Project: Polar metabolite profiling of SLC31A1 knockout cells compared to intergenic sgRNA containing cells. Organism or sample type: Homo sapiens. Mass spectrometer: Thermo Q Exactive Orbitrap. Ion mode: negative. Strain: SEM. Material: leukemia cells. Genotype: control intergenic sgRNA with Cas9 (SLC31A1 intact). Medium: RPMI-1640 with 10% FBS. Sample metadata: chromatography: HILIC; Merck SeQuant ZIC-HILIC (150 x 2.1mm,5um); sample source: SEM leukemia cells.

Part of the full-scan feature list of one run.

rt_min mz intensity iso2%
2.86 180.988 9.4e6 -
2.86 138.020 8.0e6 -
2.88 148.994 1.2e8 -
2.88 446.971 8.0e7 8
2.90 222.982 7.5e7 5
2.90 120.009 1.6e6 -
2.92 178.992 2.1e8 -
2.92 193.008 4.5e7 -
2.92 161.989 6.8e6 -
2.94 165.992 2.5e6 -
2.96 468.953 2.5e6 -
2.96 490.881 1.9e6 -
2.96 166.054 1.5e6 -
3.00 227.020 1.9e6 -
3.07 121.029 1.6e6 -
3.15 161.989 6.2e6 -
3.17 111.009 2.4e6 -
3.23 150.990 5.5e6 -
3.23 111.009 4.7e6 -
3.27 94.980 4.8e6 -
3.31 220.019 3.4e6 -
3.36 459.912 1.0e7 -
3.36 460.904 9.9e6 -
3.42 94.980 4.5e6 -
3.44 461.907 1.7e6 -
3.46 458.909 5.9e7 -
3.46 124.991 1.0e7 5
3.48 410.960 2.1e6 -
3.56 122.991 5.3e6 -
3.58 142.963 4.4e6 -
3.60 120.999 1.6e7 -
3.65 126.968 1.3e7 -
3.65 136.994 5.9e6 -
3.65 138.986 5.6e6 -
3.65 876.869 1.5e6 -
3.67 142.963 9.0e6 -
3.69 886.859 1.5e6 43
3.71 854.888 7.0e6 32
3.73 138.986 7.2e6 -
3.73 124.994 6.6e6 -
3.73 194.011 4.1e6 -
3.73 152.971 2.7e6 -
3.75 120.999 1.5e7 -
3.75 123.009 5.4e6 -
3.75 151.963 1.6e6 -
3.77 147.020 7.8e6 -
3.77 94.980 4.8e6 -
3.77 129.019 2.1e6 -
3.77 128.964 1.9e6 -
3.79 289.953 5.0e6 -
3.79 430.927 2.8e6 -
3.81 426.937 5.1e8 13
3.81 338.958 3.1e7 14
3.81 126.968 2.0e7 -
3.83 184.961 7.9e7 10
3.83 154.963 4.3e7 -
3.83 294.960 4.8e6 -
3.83 291.956 3.8e6 -
3.84 228.951 1.5e7 -
3.84 120.999 1.4e7 -
3.86 122.991 1.6e7 -
3.86 142.963 1.1e7 -
3.86 170.958 5.8e6 -
3.86 136.004 4.0e6 -
3.86 114.968 3.5e6 -
3.86 261.958 2.2e6 -
3.86 200.956 1.8e6 -
3.88 292.964 3.4e7 1
3.88 138.020 7.8e6 -
3.88 123.009 6.3e6 -
3.88 382.947 5.8e6 -
3.88 153.992 4.6e6 -
3.88 153.007 2.6e6 -
3.90 426.967 3.4e6 -
3.98 156.959 4.5e6 -
3.98 426.961 2.6e6 -
3.98 230.947 1.6e6 -
4.02 153.992 5.1e6 -
4.02 94.996 1.5e6 -
4.04 823.916 4.5e6 -
4.04 394.760 2.7e6 -
4.06 123.994 2.2e6 -
4.09 822.913 1.2e7 -
4.09 824.911 4.0e6 -
4.09 395.007 2.3e6 -
4.09 106.996 1.8e6 -
4.11 395.185 1.8e6 -
4.13 110.991 5.3e7 -
4.13 87.996 2.3e6 -
4.15 618.957 4.7e6 19
4.17 153.992 7.6e6 -
4.17 141.955 1.5e6 -
4.19 173.026 1.5e6 -
4.21 229.959 5.2e6 -
4.21 87.996 3.2e6 -
4.23 153.992 6.9e6 12
4.23 152.984 1.5e6 -
4.25 153.988 2.4e6 -
4.27 151.981 6.9e6 -
4.29 138.990 3.6e6 -
4.30 110.991 7.0e7 -
4.30 394.763 4.1e6 -
4.32 106.996 4.0e6 -
4.32 155.976 3.4e6 -
4.32 257.959 3.2e6 -
4.32 812.923 1.7e6 -
4.32 208.973 1.6e6 -
4.34 277.944 3.1e6 -
4.36 395.179 4.6e6 -
4.36 426.922 1.7e6 -
4.38 153.992 7.3e6 -
4.42 257.874 7.2e6 -
4.42 82.996 3.8e6 -
4.42 257.955 2.9e6 -
4.42 138.991 2.6e6 -
4.42 205.982 1.7e6 -
4.44 110.991 6.8e7 -
4.44 395.171 4.8e6 -
4.44 94.996 3.6e6 -
4.44 200.984 2.2e6 -
4.44 241.974 1.6e6 -
4.46 162.002 6.1e6 -
4.46 154.995 2.7e6 -
4.46 197.977 2.5e6 -
4.46 353.974 2.3e6 -
4.46 213.987 1.7e6 -
4.46 258.024 1.6e6 -
4.48 123.986 3.1e6 -
4.48 178.987 1.9e6 -
4.48 215.987 1.9e6 -
4.48 141.985 1.7e6 -
4.50 394.753 5.2e6 -
4.50 138.968 2.6e6 -
4.50 88.106 1.7e6 -
4.51 395.046 1.7e6 -
4.51 151.994 1.7e6 -
4.53 258.089 6.4e6 -
4.53 111.994 5.0e6 -
4.53 123.994 4.1e6 -
4.53 310.977 1.9e6 -
4.53 309.993 1.6e6 -
4.55 185.969 5.9e6 -
4.55 173.007 3.4e6 -
4.55 812.923 2.2e6 -
4.57 94.996 3.7e6 -
4.57 197.481 2.5e6 -
4.57 194.011 1.9e6 -
4.57 305.978 1.7e6 -
4.59 214.987 5.4e6 -
4.59 177.979 4.4e6 -
4.59 247.977 2.2e6 -
4.59 394.883 1.9e6 -
4.59 263.972 1.6e6 -
4.61 123.986 4.5e6 -
4.61 306.842 1.9e6 -
4.61 258.990 1.9e6 -
4.63 154.985 8.2e6 -
4.63 243.985 2.5e6 -
4.63 156.996 2.0e6 -
4.63 198.014 1.9e6 -
4.63 229.974 1.8e6 -
4.63 246.969 1.6e6 -
4.65 110.991 7.4e7 -
4.65 122.991 4.7e7 -
4.65 231.990 3.1e7 -
4.65 140.982 2.1e7 -
4.65 235.977 3.2e6 -
4.65 200.013 3.1e6 -
4.65 176.984 3.0e6 -
4.65 236.969 3.0e6 -
4.67 350.975 1.3e8 -
4.67 87.885 2.2e7 -
4.67 198.990 1.2e7 -
4.67 123.999 9.2e6 -
4.67 139.029 1.5e6 -
4.69 275.972 8.0e6 -
4.69 232.986 4.1e6 -
4.69 168.045 3.5e6 -
4.69 259.963 2.2e6 -
4.71 257.872 8.9e6 -
4.71 306.971 4.0e6 -
4.71 138.990 3.0e6 -
4.71 88.107 2.8e6 -
4.71 198.986 1.5e6 -
4.73 205.991 1.8e6 -
4.74 174.984 5.2e6 -
4.74 139.985 4.1e6 -
4.76 258.000 8.6e6 -
4.76 228.978 8.4e6 -
4.76 225.997 4.5e6 -
4.76 352.981 3.0e6 -
4.76 152.984 2.3e6 -
4.76 167.988 1.9e6 -
4.76 289.982 1.8e6 -
4.78 171.988 7.8e6 -
4.78 243.985 3.0e6 -
4.78 229.016 2.7e6 -
4.78 147.015 2.4e6 -
4.78 244.007 2.2e6 -
4.78 202.995 2.1e6 -
4.80 260.968 4.8e6 -
4.80 259.970 4.3e6 -
4.80 208.973 2.8e6 -
4.80 258.023 1.9e6 -
4.82 217.986 1.6e7 -
4.82 207.982 4.0e6 -
4.82 257.866 3.7e6 -
4.82 197.977 1.9e6 -
4.82 176.018 1.6e6 -
4.84 245.981 2.2e7 -
4.84 204.979 9.5e6 -
4.84 258.092 8.7e6 -
4.84 194.011 2.1e6 -
4.84 192.979 1.9e6 -
4.84 174.014 1.5e6 -
4.86 233.981 3.1e7 -
4.86 196.979 1.7e7 -
4.86 87.884 9.1e6 -
4.86 201.002 6.7e6 -
4.86 189.979 3.1e6 -
4.86 202.013 2.2e6 -
4.88 87.885 2.7e7 -
4.88 212.984 8.8e6 -
4.88 394.750 5.4e6 -
4.88 112.987 5.2e6 -
4.88 88.107 3.4e6 -
4.88 395.187 2.1e6 -
4.90 110.991 7.3e7 -
4.90 244.973 1.1e7 -
4.90 258.004 5.2e6 -
4.90 215.987 2.1e6 -
4.90 197.481 2.0e6 -
4.92 122.991 5.2e7 -
4.92 260.987 2.8e7 -
4.92 242.982 2.2e7 -
4.92 175.010 8.3e6 -
4.92 394.759 6.8e6 -
4.92 126.986 2.7e6 -
4.92 257.937 2.4e6 -
4.94 352.971 1.5e7 -
4.94 172.023 1.2e7 -
4.94 215.995 7.3e6 -
4.94 152.984 3.6e6 -
4.94 124.987 3.1e6 -
4.94 228.008 2.3e6 -
4.96 201.992 1.2e7 -
4.96 258.977 9.2e6 -
4.96 243.990 2.5e6 -
4.96 178.987 2.1e6 -
4.98 138.986 4.2e8 -
4.98 229.987 2.4e8 10
4.98 273.976 6.1e7 -
4.98 275.979 5.8e7 -
4.98 303.974 5.2e7 12
4.98 155.993 2.4e7 -
4.98 153.993 1.1e7 -
4.98 262.988 4.9e6 -
4.98 198.002 4.2e6 -
4.98 141.985 2.8e6 -
4.98 198.014 2.2e6 -
4.99 257.981 3.2e9 11
4.99 261.981 2.7e7 -
4.99 199.010 2.2e7 -
4.99 151.981 9.5e6 -
4.99 199.982 7.3e6 -
5.01 277.990 6.5e6 -
5.01 394.923 4.6e6 -
5.01 154.993 2.2e6 -
5.01 201.996 2.1e6 -
5.01 218.975 1.9e6 -
5.03 152.989 1.7e8 -
5.03 197.987 1.4e8 -
5.03 232.993 3.8e6 -
5.03 229.998 2.1e6 -
5.05 258.088 5.9e6 -
5.05 306.843 2.4e6 -
5.07 155.000 3.2e7 -
5.07 228.996 5.2e6 -
5.07 256.973 5.0e6 -
5.07 138.942 1.9e6 -
5.07 258.011 1.9e6 -
5.09 394.758 7.3e6 -
5.09 258.096 6.1e6 -
5.09 234.969 4.8e6 -
5.09 395.007 4.7e6 -
5.09 197.737 1.5e6 -
5.11 257.967 2.2e7 -
5.11 257.970 2.1e7 -
5.11 394.944 1.9e7 -
5.11 216.979 1.6e7 -
5.11 230.982 1.2e7 -
5.11 153.992 1.0e7 -
5.11 171.015 8.7e6 -
5.11 234.985 5.0e6 -
5.11 226.008 4.7e6 -
5.11 138.980 3.4e6 -
5.11 110.993 2.1e6 -
5.11 345.001 2.0e6 -
5.11 146.007 1.6e6 -
5.13 257.996 2.2e7 -
5.13 794.939 1.8e7 -
5.13 170.995 1.2e7 -
5.13 203.995 1.0e7 -
5.13 278.983 7.4e6 -
5.13 174.002 4.7e6 -
5.13 206.990 4.5e6 -
5.13 88.107 3.6e6 -
5.13 261.989 2.2e6 -
5.13 78.906 1.8e6 -
5.15 110.991 8.0e7 -
5.15 147.015 2.0e6 -
5.15 88.218 1.6e6 -
5.17 790.942 6.9e8 -
5.17 164.018 3.9e6 -
5.17 198.014 2.1e6 -
5.17 156.996 1.8e6 -
5.19 200.018 3.0e7 -
5.19 135.986 8.2e6 -
5.19 107.991 6.7e6 -
5.19 184.023 4.0e6 -
5.20 169.992 1.3e8 -
5.20 260.992 5.3e7 -
5.20 168.984 1.7e7 -
5.20 124.994 1.3e7 -
5.20 189.992 7.0e6 -
5.20 277.996 6.1e6 -
5.20 791.018 4.6e6 -
5.20 202.987 4.5e6 -
5.20 219.982 2.1e6 -
5.20 213.987 2.0e6 -
5.22 232.974 3.9e7 -
5.22 87.997 1.1e7 -
5.22 154.985 9.3e6 -
5.22 398.967 6.7e6 -
5.22 277.975 6.3e6 -
5.22 306.971 5.1e6 -
5.22 139.030 2.0e6 -
5.24 792.940 1.6e8 -
5.24 87.885 3.3e7 -
5.24 394.938 2.1e7 -
5.24 790.866 5.0e6 -
5.24 212.018 3.2e6 -
5.24 88.108 2.3e6 -
5.24 170.991 1.9e6 -
5.26 151.981 1.0e7 -
5.26 398.956 7.1e6 -
5.26 261.974 6.0e6 -
5.26 188.984 3.8e6 -
5.26 258.008 3.3e6 -
5.26 178.987 2.4e6 -
5.26 153.946 1.9e6 -
5.26 220.974 1.7e6 -
5.28 138.020 3.1e7 -
5.28 261.996 8.5e6 -
5.28 395.180 5.5e6 -
5.28 258.990 2.3e6 -
5.28 174.014 2.1e6 -
5.30 394.965 3.3e9 8
5.30 306.985 8.6e8 8
5.30 276.988 5.8e7 -
5.30 205.987 3.3e7 -
5.30 123.999 1.3e7 -
5.30 301.011 7.7e6 -
5.30 106.996 6.8e6 -
5.30 98.743 6.8e6 -
5.30 257.959 5.0e6 -
5.30 134.007 4.6e6 -
5.30 218.990 2.7e6 -
5.30 192.979 2.5e6 -
5.30 76.748 1.8e6 -
5.32 153.997 4.8e8 -
5.32 227.005 2.1e7 -
5.32 213.992 2.0e7 -
5.32 258.092 9.1e6 -
5.32 321.985 6.8e6 -
5.32 108.003 2.0e6 -
5.32 273.984 1.9e6 -
5.34 257.992 1.7e7 -
5.34 306.967 7.2e6 -
5.34 258.088 7.1e6 -
5.34 257.868 6.6e6 -
5.34 395.168 6.1e6 -
5.34 394.750 6.1e6 -
5.34 226.009 4.2e6 -
5.34 394.741 1.8e6 -
5.36 274.980 9.4e6 -
5.36 258.027 2.2e6 -
5.36 395.052 2.2e6 -
5.38 257.939 2.7e6 -
5.42 110.991 4.5e7 -
5.43 214.009 2.0e6 -
5.45 228.013 5.5e7 4
5.45 758.971 4.0e7 18
5.45 272.002 1.6e7 -
5.45 126.986 5.0e6 -
5.45 319.003 3.1e6 -
5.47 275.013 8.9e7 6
5.47 362.993 6.9e7 3
5.47 269.039 2.4e7 -
5.47 198.014 4.8e6 -
